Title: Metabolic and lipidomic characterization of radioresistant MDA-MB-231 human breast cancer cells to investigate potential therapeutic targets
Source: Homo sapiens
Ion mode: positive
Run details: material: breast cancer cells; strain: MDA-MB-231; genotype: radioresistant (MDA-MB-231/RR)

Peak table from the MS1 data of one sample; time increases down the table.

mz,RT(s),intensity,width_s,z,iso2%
718.4,101,2.2e4,6,-,-
1033.6,101,1.9e4,5,-,-
831.3,101,1.9e4,5,-,-
842.1,101,1.9e4,1,-,-
894.8,101,1.9e4,1,-,-
668.3,101,1.7e4,1,-,-
612.4,101,1.7e4,1,-,-
1037.8,101,1.8e4,1,1,-
627.8,101,1.8e4,11,-,-
608.4,101,2.5e4,3,-,-
780.6,101,2.3e4,4,1,-
772.6,101,2.2e4,5,1,-
986.1,101,2.1e4,9,-,-
686.9,101,1.6e4,4,-,-
578.3,102,2.4e4,3,-,-
721.3,102,2.4e4,2,-,-
592.2,102,2.2e4,3,-,-
624.1,102,2.1e4,3,-,-
811.5,102,2.0e4,4,-,-
676.2,102,1.8e4,7,-,-
685.0,102,1.7e4,11,-,-
1057.4,102,1.6e4,4,-,-
827.2,102,1.7e4,1,-,-
835.1,102,2.7e4,2,1,-
985.3,102,2.6e4,3,-,-
607.8,102,2.3e4,4,-,-
785.6,102,3.1e4,4,-,-
810.5,102,2.4e4,9,-,-
706.8,102,2.2e4,1,-,-
811.3,102,2.2e4,8,-,-
808.2,102,2.0e4,2,-,-
577.1,102,1.9e4,2,-,-
766.4,102,1.9e4,2,-,-
763.7,102,1.7e4,4,-,-
756.5,102,1.7e4,7,-,-
563.1,102,3.2e4,9,-,-
797.7,102,2.3e4,5,-,-
590.8,102,2.1e4,10,-,-
640.1,102,2.0e4,7,-,-
1169.2,102,1.9e4,5,-,-
640.9,102,1.9e4,6,-,-
1037.6,102,1.8e4,8,-,-
1056.4,102,1.7e4,5,-,-
792.4,102,1.7e4,1,-,-
537.1,102,1.7e4,6,-,-
610.4,102,2.6e4,2,-,-
1014.7,102,2.3e4,4,-,-
624.5,102,2.1e4,5,-,-
591.9,102,2.0e4,3,-,-
1157.2,102,1.8e4,3,-,-
522.9,102,1.8e4,12,-,-
638.6,102,1.8e4,2,-,-
784.0,102,1.7e4,2,-,-
825.2,102,1.7e4,11,-,-
768.3,102,2.7e4,7,-,-
834.0,102,2.3e4,1,-,-
531.8,102,2.2e4,1,-,-
808.7,102,1.9e4,1,-,-
1039.7,102,1.6e4,4,-,-
626.9,102,2.6e4,5,-,-
832.9,102,2.5e4,16,-,-
832.0,102,2.1e4,8,-,-
1038.2,102,1.8e4,4,-,-
777.3,102,1.7e4,3,-,-
598.6,102,1.7e4,7,-,-
704.6,102,2.6e4,5,-,-
522.2,102,2.3e4,6,-,-
791.2,102,2.1e4,2,1,-
834.4,102,2.1e4,3,-,-
735.5,102,1.9e4,6,-,-
707.6,102,1.7e4,2,-,-
585.1,103,2.6e4,5,-,-
565.1,103,2.3e4,2,-,-
774.4,103,2.3e4,6,-,-
775.9,103,2.3e4,13,-,-
611.5,103,2.3e4,3,-,-
595.8,103,2.2e4,7,-,-
685.9,103,2.0e4,4,-,-
1086.5,103,1.9e4,2,-,-
825.0,103,1.9e4,2,-,-
759.8,103,2.3e4,2,-,-
833.1,103,2.3e4,3,-,-
747.4,103,2.2e4,13,-,-
757.9,103,2.1e4,4,-,-
1041.1,103,1.7e4,4,-,-
781.5,103,1.7e4,2,-,-
768.5,103,3.2e4,6,1,-
790.0,103,2.7e4,10,-,-
1008.7,103,2.2e4,1,-,-
564.2,103,2.1e4,14,-,-
1042.2,103,2.1e4,2,1,-
576.0,103,2.1e4,8,-,-
1036.5,103,2.4e4,5,-,-
537.3,103,2.2e4,1,-,-
480.6,103,1.8e4,3,-,-
719.5,103,1.8e4,7,-,-
830.6,103,1.8e4,5,-,-
563.6,103,1.9e4,1,-,-
1039.2,103,1.9e4,6,-,-
485.2,103,1.7e4,2,-,-
804.8,103,2.9e4,2,1,-
608.6,103,2.9e4,6,-,-
609.8,103,2.8e4,5,-,-
703.5,103,2.6e4,7,-,-
748.4,103,2.1e4,11,-,-
752.4,103,2.1e4,7,-,-
825.5,103,2.1e4,3,-,-
746.9,103,2.1e4,1,-,-
766.4,103,2.0e4,2,-,-
1034.7,103,2.0e4,1,-,-
813.0,103,1.7e4,2,-,-
773.3,103,1.6e4,4,-,-
782.6,103,3.1e4,6,-,-
592.7,103,2.4e4,3,-,-
985.5,103,2.4e4,6,-,-
896.3,103,2.4e4,2,-,-
809.7,103,2.2e4,4,-,-
684.1,103,1.9e4,5,-,-
610.1,103,2.6e4,4,-,-
624.7,103,2.1e4,13,-,-
790.6,103,2.0e4,2,-,-
813.5,103,1.9e4,6,-,-
750.4,103,1.9e4,6,-,-
837.0,103,1.9e4,1,-,-
622.6,103,1.7e4,12,-,-
835.1,104,2.2e4,8,1,-
668.2,104,2.1e4,2,-,-
576.6,104,2.8e4,4,-,-
613.0,104,2.6e4,11,-,-
611.2,104,2.5e4,1,-,-
841.1,104,2.3e4,2,-,-
766.6,104,2.3e4,1,-,-
821.5,104,1.8e4,1,-,-
625.0,104,2.2e4,4,-,-
612.7,104,2.0e4,6,-,-
480.6,104,1.9e4,5,-,-
641.1,104,1.9e4,6,-,-
748.1,104,1.9e4,6,-,-
730.6,104,1.8e4,5,-,-
707.4,104,1.7e4,2,-,-
824.2,104,1.7e4,2,-,-
790.8,104,2.1e4,5,1,-
1169.6,104,2.1e4,7,-,-
721.1,104,2.0e4,4,-,-
798.9,104,2.0e4,13,-,-
575.9,104,2.0e4,5,-,-
1055.6,104,1.9e4,2,1,-
794.4,104,1.8e4,7,-,-
905.3,104,1.7e4,1,1,-
1026.4,104,1.7e4,3,-,-
578.0,104,2.9e4,4,-,-
823.8,104,1.9e4,12,-,-
894.9,104,1.9e4,5,-,-
576.9,104,1.8e4,1,-,-
1019.8,104,1.7e4,3,1,-
827.8,104,1.6e4,4,-,-
784.5,104,3.2e4,2,-,-
706.9,104,1.9e4,2,-,-
769.3,104,1.8e4,4,-,-
532.5,104,1.9e4,1,-,-
623.4,104,1.9e4,3,-,-
780.5,104,1.7e4,5,-,-
623.8,104,1.7e4,3,-,-
614.8,104,2.4e4,6,-,-
833.4,104,2.3e4,13,-,-
776.1,104,2.2e4,7,-,-
763.1,104,2.2e4,4,1,-
796.3,104,2.0e4,1,-,-
606.9,104,1.8e4,6,-,-
896.8,104,1.8e4,3,-,-
523.2,104,1.7e4,4,-,-
616.9,105,2.1e4,3,-,-
772.6,105,1.9e4,7,-,-
1042.4,105,1.7e4,4,-,-
734.7,105,3.2e4,5,-,-
810.6,105,2.7e4,6,-,-
834.1,105,2.1e4,2,-,-
613.2,105,1.9e4,5,-,-
1033.0,105,1.8e4,2,-,-
595.1,105,2.8e4,1,-,-
584.9,105,2.7e4,1,-,-
639.1,105,1.9e4,4,-,-
794.5,105,1.8e4,8,-,-
828.5,105,1.7e4,4,-,-
596.2,105,2.0e4,5,-,-
522.3,105,2.0e4,8,-,-
706.5,105,1.9e4,3,-,-
781.5,105,1.9e4,1,-,-
1040.3,105,1.8e4,4,-,-
876.6,105,1.7e4,2,-,-
895.9,105,2.5e4,6,1,-
704.4,105,2.0e4,9,-,-
797.1,105,2.0e4,5,-,-
763.5,105,1.9e4,4,-,-
591.9,105,1.7e4,4,-,-
808.5,105,2.9e4,8,-,-
796.9,105,2.3e4,2,-,-
986.6,105,2.1e4,5,-,-
671.0,105,2.0e4,5,-,-
824.8,105,1.9e4,3,-,-
